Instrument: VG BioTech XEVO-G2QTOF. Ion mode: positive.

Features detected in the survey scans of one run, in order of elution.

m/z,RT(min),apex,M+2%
113.967,5.61,4.3e2,-
139.989,5.62,5.1e2,-
154.990,5.62,6.6e2,-
158.004,5.62,6.4e2,-
90.507,5.62,3.6e2,-
159.966,5.63,3.4e2,-
187.959,5.63,3.4e2,-
111.983,5.64,4.1e2,-
171.150,5.64,3.5e2,-
90.511,5.64,3.6e2,-
184.986,5.64,5.8e2,-
90.507,5.64,5.0e2,-
112.520,5.65,3.5e2,-
156.968,5.66,3.7e2,-
110.525,5.66,3.4e2,-
184.989,5.66,4.7e2,-
89.509,5.66,5.7e2,-
163.112,5.67,5.4e2,-
191.144,5.67,4.2e2,-
179.108,5.67,7.1e2,-
631.282,5.67,3.7e2,-
649.289,5.67,4.7e2,-
189.092,5.68,3.4e2,-
110.521,5.68,4.6e2,-
163.115,5.69,4.2e2,-
130.009,5.69,3.4e2,-
159.965,5.69,4.2e2,-
663.275,5.69,3.7e2,-
161.097,5.69,3.6e2,-
184.990,5.70,5.4e2,-
647.269,5.71,5.4e2,-
184.987,5.71,5.8e2,-
159.962,5.72,3.6e2,-
98.513,5.72,4.2e2,-
90.506,5.74,4.6e2,-
111.523,5.75,4.9e2,-
111.985,5.76,4.4e2,-
158.005,5.77,6.0e2,-
159.965,5.77,5.1e2,-
137.988,5.78,4.6e2,-
139.986,5.78,4.7e2,-
112.519,5.79,3.8e2,-
96.962,5.80,5.3e2,-
158.004,5.80,4.4e2,-
156.966,5.80,4.4e2,-
98.513,5.81,4.8e2,-
199.987,5.81,4.9e2,-
184.986,5.82,6.9e2,-
141.949,5.82,3.4e2,-
113.964,5.83,6.1e2,-
141.983,5.84,3.7e2,-
616.233,5.84,4.2e2,-
616.250,5.85,6.2e2,-
90.506,5.85,5.3e2,-
286.128,5.85,3.6e2,-
285.123,5.85,4.8e2,-
139.988,5.86,4.2e2,-
111.986,5.87,3.8e2,-
141.985,5.88,3.6e2,-
171.996,5.88,6.2e2,-
156.966,5.89,4.9e2,-
113.018,5.90,3.9e2,-
171.994,5.91,5.9e2,-
98.513,5.91,3.9e2,-
159.966,5.91,3.7e2,-
199.989,5.91,6.6e2,-
90.507,5.92,5.6e2,-
111.985,5.92,3.7e2,-
111.522,5.92,6.3e2,-
171.149,5.92,3.8e2,-
113.018,5.93,4.0e2,-
112.520,5.93,4.3e2,-
116.071,5.93,7.1e2,-
130.009,5.93,3.9e2,-
154.993,5.93,4.6e2,-
113.018,5.94,4.2e2,-
158.004,5.95,5.6e2,-
199.990,5.96,6.9e2,-
141.984,5.97,3.8e2,-
184.984,5.98,4.4e2,-
111.985,5.98,3.9e2,-
113.017,5.99,4.3e2,-
171.150,5.99,4.3e2,-
159.965,5.99,4.5e2,-
90.502,6.00,3.5e2,-
158.003,6.01,4.5e2,-
130.008,6.01,3.5e2,-
158.006,6.03,5.4e2,-
159.961,6.04,3.4e2,-
111.522,6.04,6.1e2,-
171.993,6.04,7.3e2,-
171.995,6.05,4.3e2,-
113.964,6.06,6.0e2,-
96.962,6.06,4.5e2,-
137.989,6.06,4.3e2,-
199.988,6.07,5.5e2,-
171.996,6.08,4.9e2,-
147.971,6.09,3.5e2,-
111.520,6.09,5.9e2,-
186.982,6.10,3.5e2,-
